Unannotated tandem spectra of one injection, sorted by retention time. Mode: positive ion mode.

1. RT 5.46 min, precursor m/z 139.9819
strong (>30%): 139.982 116.966
medium (5-30%): 117.966 115.970 114.971 98.984 98.956 95.086 80.946 56.966
weak (<5%): 137.987 113.964 112.039 100.076 97.065 95.049 83.050 81.070

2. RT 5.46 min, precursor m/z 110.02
strong (>30%): 88.024 87.004 79.018 56.966
medium (5-30%): 97.010 96.010 88.005 86.007 77.999 70.013
weak (<5%): 97.029 67.055

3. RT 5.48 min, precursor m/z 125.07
strong (>30%): 125.071 84.960
medium (5-30%): 120.981 102.970 88.024 79.018 56.966
weak (<5%): 123.044 108.045 98.061 97.029 96.069 95.050 90.020 84.045 81.070 81.034 81.015 79.055 67.055

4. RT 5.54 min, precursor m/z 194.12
strong (>30%): 194.117 177.102 170.973
medium (5-30%): 190.964 178.950 177.007 172.977 172.952 169.973 167.022 156.957 155.081 154.981 149.012 142.978 141.970 135.044 131.974 113.964 107.967 89.060 58.066
weak (<5%): 168.977 167.972 164.985 149.961 147.957 118.954

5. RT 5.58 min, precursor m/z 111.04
strong (>30%): 88.024 87.004 79.018
medium (5-30%): 97.010 96.010 88.005 56.966
weak (<5%): 98.008 97.029 89.002 86.007 77.999 72.938 70.013 69.071 67.055 55.055

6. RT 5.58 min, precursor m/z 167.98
strong (>30%): 84.960
medium (5-30%): 167.977 166.097 143.997 139.982 124.087 120.981 116.966 102.970
weak (<5%): 146.961 144.961 128.951 126.972 125.986 107.086 89.060

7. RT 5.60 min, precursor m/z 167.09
strong (>30%): 167.092 84.960
medium (5-30%): 143.997 139.982 124.087 116.966 102.970
weak (<5%): 144.961 125.986 125.071 120.981 89.060

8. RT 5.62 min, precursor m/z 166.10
strong (>30%): 84.960
medium (5-30%): 166.097 164.093 143.997 141.979 125.986 124.087 102.970
weak (<5%): 144.960 139.982 125.071 120.981 116.966

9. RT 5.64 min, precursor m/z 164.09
strong (>30%): 139.982
medium (5-30%): 164.093 141.978 140.982 124.087 116.966 80.945
weak (<5%): 148.087 138.986 117.966 98.956 84.960

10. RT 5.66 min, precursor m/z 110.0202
strong (>30%): 88.024 87.004 79.018
medium (5-30%): 97.010 96.010 88.005 86.007 77.999 56.965
weak (<5%): 97.029 70.013 69.071 67.055

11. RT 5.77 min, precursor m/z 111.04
strong (>30%): 88.024 87.004 79.018
medium (5-30%): 97.010 96.010 88.005 56.966
weak (<5%): 98.008 97.029 89.002 86.007 77.999 70.013 69.070 67.055 55.055

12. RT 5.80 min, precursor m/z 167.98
strong (>30%): 84.960
medium (5-30%): 167.977 166.097 143.997 139.982 125.986 124.087 120.981 116.966 102.970
weak (<5%): 146.961 144.961 128.951 126.972 107.086

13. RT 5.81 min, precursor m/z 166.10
strong (>30%): 84.960
medium (5-30%): 166.097 143.997 141.979 139.982 125.986 124.087 120.981 102.971
weak (<5%): 144.961 142.979 125.071 116.966

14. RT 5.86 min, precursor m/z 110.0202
strong (>30%): 88.024 87.004 79.018 56.966
medium (5-30%): 97.010 96.010 88.005 86.007
weak (<5%): 97.029 77.999 70.013 69.071 67.055

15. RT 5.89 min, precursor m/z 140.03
strong (>30%): 140.034 116.966
medium (5-30%): 117.966 115.970 112.039 98.984 98.956 80.946 56.966
weak (<5%): 137.987 131.974 118.963 114.971 113.964 100.076 97.065 95.086 81.070 67.055

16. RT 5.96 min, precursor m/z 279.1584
strong (>30%): 149.023 146.011
medium (5-30%): 150.026 148.008 57.071
weak (<5%): 213.922

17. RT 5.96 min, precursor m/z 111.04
strong (>30%): 88.024 87.004 79.018 56.966
medium (5-30%): 98.008 97.010 96.010 88.005
weak (<5%): 97.029 89.002 86.007 83.050 77.999 72.938 70.013 69.071 67.055

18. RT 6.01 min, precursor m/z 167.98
strong (>30%): 84.960
medium (5-30%): 167.977 166.097 143.997 139.982 125.986 124.087 120.981 116.966 102.970
weak (<5%): 146.961 144.961 128.951 126.972 125.071 107.086

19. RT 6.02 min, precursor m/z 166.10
strong (>30%): 84.960
medium (5-30%): 166.097 143.997 141.979 139.982 125.986 124.087 120.981 102.971
weak (<5%): 142.979 125.071 116.966

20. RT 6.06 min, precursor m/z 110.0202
strong (>30%): 88.024 87.004 79.018
medium (5-30%): 97.010 96.010 88.005 56.966
weak (<5%): 97.029 86.007 77.999 70.013 69.070 67.055

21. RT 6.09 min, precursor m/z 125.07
strong (>30%): 125.071 84.960
medium (5-30%): 120.981 102.970 90.020 88.024 81.015 79.018 56.966
weak (<5%): 123.044 110.024 108.044 97.065 97.029 96.069 95.050 84.045 83.061 81.070 81.034 79.055 67.055 60.958

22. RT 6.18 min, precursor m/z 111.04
strong (>30%): 88.023 87.004 79.018 56.965
medium (5-30%): 98.007 97.010 96.010 88.005
weak (<5%): 97.028 89.002 86.007 77.999 70.013 55.055

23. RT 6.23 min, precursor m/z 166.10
strong (>30%): 84.960
medium (5-30%): 166.097 143.996 141.978 139.982 125.986 124.087 120.981 116.966 102.970
weak (<5%): 144.960 140.982 125.071

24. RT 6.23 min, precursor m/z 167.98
strong (>30%): 84.960
medium (5-30%): 167.977 166.097 143.996 139.982 125.986 124.087 120.981 116.966 102.970
weak (<5%): 152.070 146.961 144.960 128.950 126.972 107.086

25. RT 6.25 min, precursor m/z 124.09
strong (>30%): 88.024 79.018 56.966
medium (5-30%): 124.087 84.960 70.013
weak (<5%): 122.081 104.071 102.970 97.029 95.049 90.020 81.070 81.015 79.055

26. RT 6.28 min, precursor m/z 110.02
strong (>30%): 88.024 87.004 79.018
medium (5-30%): 97.010 96.010 88.005 77.999 56.966
weak (<5%): 97.029 86.007 70.013 67.055

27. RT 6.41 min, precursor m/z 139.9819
strong (>30%): 139.982 116.966
medium (5-30%): 117.966 115.970 98.984 98.956 80.945 56.965
weak (<5%): 137.987 114.971 113.964 112.039 100.076 97.065 95.086 95.049 81.070

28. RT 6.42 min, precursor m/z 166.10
strong (>30%): 84.960
medium (5-30%): 166.097 143.996 141.978 125.986 124.087 120.981 102.970
weak (<5%): 144.961 142.978 140.982 139.982 125.071 116.966

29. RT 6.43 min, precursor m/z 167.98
strong (>30%): 84.960
medium (5-30%): 167.977 166.097 143.997 139.982 125.986 124.087 120.981 116.966 102.970
weak (<5%): 146.961 144.960 128.951 126.972 125.071 107.086

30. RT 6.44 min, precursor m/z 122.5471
strong (>30%): 88.023 79.018
medium (5-30%): 70.013 56.965
weak (<5%): 104.071 97.029 95.050

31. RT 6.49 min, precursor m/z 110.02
strong (>30%): 88.023 87.004 79.018
medium (5-30%): 97.010 96.010 88.005 86.007 56.965
weak (<5%): 97.029 77.999 70.013 69.070 67.055

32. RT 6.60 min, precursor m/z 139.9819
strong (>30%): 139.982 116.966
medium (5-30%): 117.966 115.970 98.985 98.956 95.086 80.945 56.965
weak (<5%): 137.987 114.971 112.040 100.076 95.049 81.070

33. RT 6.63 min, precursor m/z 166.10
strong (>30%): 84.960
medium (5-30%): 166.097 143.996 141.978 125.986 124.087 120.981 102.970
weak (<5%): 144.961 142.966 139.982 125.071 116.966

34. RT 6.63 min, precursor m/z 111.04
strong (>30%): 88.024 87.004 79.018 56.965
medium (5-30%): 97.010 96.010
weak (<5%): 98.007 97.029 93.070 89.002 86.007 83.050 77.999 72.938 70.013 69.070 67.055 55.055 55.030

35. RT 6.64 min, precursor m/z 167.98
strong (>30%): 84.960
medium (5-30%): 167.977 166.097 143.996 139.982 124.087 120.981 116.966 102.970
weak (<5%): 146.961 144.982 144.961 128.951 126.972 125.986 107.086 95.086

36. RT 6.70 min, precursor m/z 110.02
strong (>30%): 88.023 87.004 79.018
medium (5-30%): 97.010 96.010 88.005 86.007 56.966
weak (<5%): 97.029 77.999 70.013 67.055

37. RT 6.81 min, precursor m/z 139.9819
strong (>30%): 139.982 116.966
medium (5-30%): 117.966 115.970 98.984 98.956 80.946 56.966
weak (<5%): 137.986 114.971 100.076 95.086 95.050 81.070

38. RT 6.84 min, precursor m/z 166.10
strong (>30%): 124.087 84.960
medium (5-30%): 166.097 143.996 141.978 139.982 125.986 120.981 116.966 102.970
weak (<5%): 144.961 142.978 140.982 139.122 125.090 125.071

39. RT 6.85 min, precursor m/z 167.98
strong (>30%): 84.960
medium (5-30%): 167.977 166.097 143.996 139.982 125.986 124.087 120.981 116.966 102.970
weak (<5%): 146.961 144.961 128.951 126.972 125.090 125.071 107.086 97.076 95.086

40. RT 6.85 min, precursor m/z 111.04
strong (>30%): 88.023 87.004 79.018
medium (5-30%): 97.010 96.010 88.005 77.999 70.013 56.965
weak (<5%): 98.008 97.029 89.002 86.007 69.071 67.055 55.055

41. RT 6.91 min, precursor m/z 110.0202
strong (>30%): 87.004 79.018
medium (5-30%): 97.010 96.010 88.023 88.005 86.007 77.999 56.965
weak (<5%): 70.013 69.070 67.055

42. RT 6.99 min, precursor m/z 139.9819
strong (>30%): 139.982 116.966
medium (5-30%): 117.966 115.970 98.984 98.956 95.086 80.945 56.966
weak (<5%): 137.986 121.028 114.971 100.076 95.049 81.070 79.949

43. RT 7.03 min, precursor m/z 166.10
strong (>30%): 124.087 84.960
medium (5-30%): 166.097 143.996 141.978 139.982 125.986 120.981 116.966 102.970
weak (<5%): 148.086 144.961 140.981 139.122 125.090 125.071

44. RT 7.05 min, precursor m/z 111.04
strong (>30%): 87.004 79.018
medium (5-30%): 97.010 96.010 88.023 88.005 77.999 70.013 56.965
weak (<5%): 98.008 89.002 86.007 72.938 69.071

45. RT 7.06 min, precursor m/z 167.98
strong (>30%): 84.960
medium (5-30%): 167.977 166.097 144.960 143.996 139.982 124.087 120.981 116.966 102.970
weak (<5%): 166.073 146.962 128.951 126.972 125.986 125.090 107.086 81.070

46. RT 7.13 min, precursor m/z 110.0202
strong (>30%): 88.023 87.004 79.018
medium (5-30%): 97.010 96.010 88.005 70.013 56.965
weak (<5%): 97.029 86.007 83.049 77.999 69.070 67.055 55.055

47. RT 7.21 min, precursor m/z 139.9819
strong (>30%): 139.982 116.966
medium (5-30%): 117.966 115.970 114.971 98.984 98.956 95.086 80.945 56.965
weak (<5%): 137.987 121.028 113.964 112.039 100.076 93.070 81.070 67.055

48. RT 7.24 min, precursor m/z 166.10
strong (>30%): 124.087 84.960
medium (5-30%): 166.097 143.996 141.978 139.982 125.986 116.966 102.970
weak (<5%): 148.086 144.961 142.978 142.966 140.982 125.090 125.071 120.981

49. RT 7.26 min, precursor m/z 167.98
strong (>30%): 84.960
medium (5-30%): 167.977 166.097 144.960 143.997 139.982 124.087 120.981 116.966 102.970
weak (<5%): 146.961 144.982 141.066 140.951 128.951 126.972 125.986 125.090 125.071 107.086 105.039 81.070

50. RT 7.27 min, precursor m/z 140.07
strong (>30%): 140.070 116.966
medium (5-30%): 117.966 115.970 98.984 95.086 80.945 56.965
weak (<5%): 137.986 131.974 118.963 114.971 113.964 100.076 98.956 95.049 81.070

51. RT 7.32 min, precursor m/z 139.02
strong (>30%): 116.966
medium (5-30%): 115.970 114.971 98.984 98.956 93.070 80.945 56.965
weak (<5%): 117.966 95.086 81.070

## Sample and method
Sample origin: Nostoc punctiforme
Instrument: Q Exactive
Preparation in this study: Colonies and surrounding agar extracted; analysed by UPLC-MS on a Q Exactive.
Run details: strain: ATCC 29133 (PCC 73102); medium: BG110 agar (no nitrogen); genotype: pks2 knockout; extract: colony and surrounding agar
Data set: Nostoc punctiforme ATCC 29133
